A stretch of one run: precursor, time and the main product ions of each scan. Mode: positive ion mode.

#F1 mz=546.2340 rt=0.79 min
199.0714 (7)
203.1026 (100)
215.1394 (11)
216.1427 (7)
227.0664 (9)
230.1138 (6)
245.0769 (14)

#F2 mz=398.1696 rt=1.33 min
86.0963 (4)
124.0369 (6)
138.0527 (9)
188.0348 (4)
203.0795 (8)
204.0627 (9)
214.0475 (4)
221.0899 (42)
267.0771 (19)
285.0874 (15)
301.1154 (27)
307.1496 (14)
316.1613 (4)
334.1734 (84)
380.1608 (6)
398.1694 (100)

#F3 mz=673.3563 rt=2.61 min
162.0762 (13)
171.1131 (5)
217.1338 (19)
245.1285 (8)
259.1287 (100)
268.1650 (5)
503.2500 (10)

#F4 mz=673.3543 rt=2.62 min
162.0763 (13)
217.1339 (19)
244.1291 (7)
245.1286 (7)
259.1287 (100)
268.1658 (5)
503.2494 (9)

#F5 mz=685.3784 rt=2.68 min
86.0964 (9)
169.1335 (4)
185.0920 (20)
197.1288 (10)
213.0871 (45)
215.1394 (33)
225.1230 (4)
243.1342 (18)
247.1286 (9)
344.1820 (100)
443.2498 (6)

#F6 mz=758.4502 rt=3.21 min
120.0809 (22)
126.0547 (12)
187.1079 (6)
217.1332 (22)
245.1285 (14)
279.1703 (12)
376.2229 (13)
473.2764 (100)
572.3475 (5)

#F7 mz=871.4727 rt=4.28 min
85.1015 (5)
95.0854 (7)
123.1168 (4)
176.9919 (19)
184.0739 (5)
195.0029 (17)
256.9590 (37)
274.9691 (41)
299.2577 (100)
349.0067 (4)
401.2070 (5)
493.2522 (8)
555.2059 (19)
573.2196 (54)
612.1855 (4)
675.3172 (4)
836.3381 (4)
871.4700 (25)

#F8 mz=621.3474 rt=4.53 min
84.0809 (7)
129.1022 (5)
151.0843 (35)
176.9921 (14)
185.1284 (13)
195.0029 (29)
225.1209 (10)
243.1300 (8)
299.2574 (25)
305.0868 (50)
323.0977 (100)
493.2522 (5)
621.3471 (27)

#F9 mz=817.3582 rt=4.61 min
176.9923 (12)
195.0030 (14)
228.9869 (5)
246.9980 (6)
321.0348 (22)
339.0462 (8)
501.3036 (88)
663.3568 (26)
817.3602 (100)

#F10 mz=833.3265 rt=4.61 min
86.0960 (6)
158.9962 (8)
219.0172 (31)
237.0280 (31)
261.0286 (45)
275.0426 (6)
279.0384 (100)
293.0539 (30)
299.2577 (22)
300.2620 (10)
321.0504 (36)
415.0315 (7)
437.0964 (9)
455.1078 (42)
480.5651 (5)
503.2552 (7)
679.3141 (8)
833.3233 (88)

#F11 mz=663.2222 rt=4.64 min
154.9413 (11)
172.9525 (25)
190.9627 (8)
228.9782 (18)
246.9888 (8)
252.9186 (53)
270.9290 (37)
290.9337 (42)
308.9440 (85)
331.9612 (6)
346.9604 (23)
364.9716 (58)
387.9872 (6)
435.1816 (9)
509.2216 (20)
515.1477 (22)
571.1749 (100)

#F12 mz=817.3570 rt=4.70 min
167.0317 (5)
176.9921 (22)
195.0028 (22)
285.2433 (12)
299.2581 (11)
321.0346 (26)
501.3032 (100)
663.3577 (29)
817.3589 (99)

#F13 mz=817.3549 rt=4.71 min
138.9984 (4)
176.9921 (16)
195.0029 (20)
285.2424 (8)
299.2570 (16)
321.0338 (24)
339.0419 (6)
384.6751 (4)
489.5364 (4)
501.2348 (7)
501.3036 (95)
663.3532 (30)
725.3107 (5)
817.3589 (100)

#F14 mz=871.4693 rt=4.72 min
95.0854 (7)
176.9928 (18)
184.0740 (8)
195.0027 (11)
256.9584 (27)
274.9687 (44)
299.2575 (100)
341.0778 (8)
349.0049 (4)
401.2047 (9)
475.0987 (8)
493.2534 (5)
555.2120 (8)
573.2205 (48)
871.4706 (27)

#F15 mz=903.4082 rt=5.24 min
226.9404 (8)
250.8793 (9)
268.8908 (72)
291.9055 (5)
299.2579 (32)
305.8985 (5)
306.9060 (77)
323.9091 (5)
324.9170 (20)
344.9223 (7)
347.9320 (6)
362.9331 (100)
380.9427 (5)
403.9588 (11)
587.1468 (58)
628.1738 (5)
811.3524 (5)

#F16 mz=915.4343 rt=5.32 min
164.9303 (6)
198.9743 (43)
300.9225 (13)
423.1883 (100)
515.2344 (6)
599.1743 (58)
915.4377 (35)

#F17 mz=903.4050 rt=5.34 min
226.9396 (7)
250.8809 (10)
268.8907 (69)
291.9066 (6)
299.2574 (30)
306.9060 (79)
324.9164 (25)
344.9221 (5)
347.9338 (8)
362.9331 (100)
380.9447 (6)
403.9572 (9)
531.1183 (4)
587.1473 (52)
628.1731 (5)
767.4817 (4)
811.3596 (5)

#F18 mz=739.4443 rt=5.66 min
124.9376 (11)
198.9744 (100)
423.1892 (57)
739.4501 (94)

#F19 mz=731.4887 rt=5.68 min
195.0029 (100)
537.4877 (10)
559.4702 (4)
731.4821 (13)

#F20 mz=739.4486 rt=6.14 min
124.9377 (13)
142.9482 (6)
176.9922 (4)
198.9743 (66)
216.9850 (6)
423.1884 (78)
441.2006 (9)
739.4504 (100)

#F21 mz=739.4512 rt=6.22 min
124.9375 (13)
198.9745 (64)
423.1887 (81)
441.1987 (4)
739.4506 (100)

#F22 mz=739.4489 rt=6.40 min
124.9377 (11)
198.9744 (62)
423.1885 (100)
441.1980 (9)
739.4492 (79)

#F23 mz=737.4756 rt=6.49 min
198.9749 (44)
256.8223 (4)
423.1881 (100)

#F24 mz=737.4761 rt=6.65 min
124.9375 (11)
198.9741 (46)
423.1882 (100)
441.1997 (5)

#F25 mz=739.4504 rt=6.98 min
198.9741 (43)
423.1888 (100)
739.4489 (80)

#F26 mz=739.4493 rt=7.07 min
124.9377 (8)
198.9743 (39)
423.1884 (100)
739.4503 (51)

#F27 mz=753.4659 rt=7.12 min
198.9742 (100)
216.9852 (4)
437.2056 (4)
753.4646 (95)

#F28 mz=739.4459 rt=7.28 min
124.9372 (6)
198.9745 (38)
423.1889 (100)
441.1964 (4)
739.4434 (50)

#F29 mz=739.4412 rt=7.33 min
124.9368 (6)
198.9744 (40)
423.1888 (100)
739.4394 (65)

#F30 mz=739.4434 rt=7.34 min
124.9377 (7)
198.9744 (34)
423.1888 (100)
739.4412 (53)

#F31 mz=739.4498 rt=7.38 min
124.9373 (8)
198.9744 (31)
423.1887 (100)
739.4485 (72)

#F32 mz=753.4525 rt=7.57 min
198.9743 (100)
216.9847 (4)
483.2908 (4)
753.4446 (67)

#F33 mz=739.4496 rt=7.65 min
124.9373 (5)
198.9743 (47)
423.1884 (100)
739.4499 (57)

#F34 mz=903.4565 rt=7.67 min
164.9301 (4)
176.9928 (4)
198.9742 (100)
216.9855 (4)
423.1888 (4)
767.4813 (98)

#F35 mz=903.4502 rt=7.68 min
176.9921 (5)
198.9742 (100)
216.9846 (5)
268.8909 (12)
299.2573 (7)
306.9055 (14)
324.9175 (5)
362.9325 (18)
423.1874 (7)
587.1479 (9)
767.4814 (100)

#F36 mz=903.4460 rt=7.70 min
176.9927 (4)
198.9742 (100)
216.9851 (5)
268.8912 (10)
299.2572 (6)
306.9059 (10)
362.9328 (14)
423.1879 (6)
587.1481 (6)
767.4816 (87)

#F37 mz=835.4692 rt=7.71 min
176.9922 (5)
198.9743 (100)
216.9851 (5)
285.2419 (30)
299.2575 (30)
423.1887 (5)
767.4816 (98)

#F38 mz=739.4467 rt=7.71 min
124.9374 (8)
198.9743 (69)
216.9845 (4)
423.1885 (100)
739.4503 (76)

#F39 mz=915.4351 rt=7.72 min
164.9303 (7)
198.9743 (43)
300.9226 (9)
334.9665 (5)
423.1884 (100)
515.2354 (8)
599.1741 (61)
915.4313 (49)

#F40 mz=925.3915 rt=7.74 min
248.9241 (7)
272.8611 (30)
290.8736 (23)
328.8886 (51)
346.8967 (5)
384.9154 (24)
553.1041 (14)
609.1297 (100)
833.3439 (43)

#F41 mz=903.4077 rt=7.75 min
226.9408 (6)
250.8802 (12)
268.8907 (71)
291.9070 (6)
299.2575 (34)
300.2607 (4)
305.8979 (4)
306.9060 (77)
324.9169 (25)
344.9228 (5)
347.9338 (6)
361.9268 (5)
362.9330 (100)
403.9599 (9)
587.1471 (61)
628.1732 (6)
811.3584 (6)

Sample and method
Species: Bacillus subtilis
Acquired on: Q-Exactive
Study: SystemWide MS course MZmine-GNPS tutorial Test Data
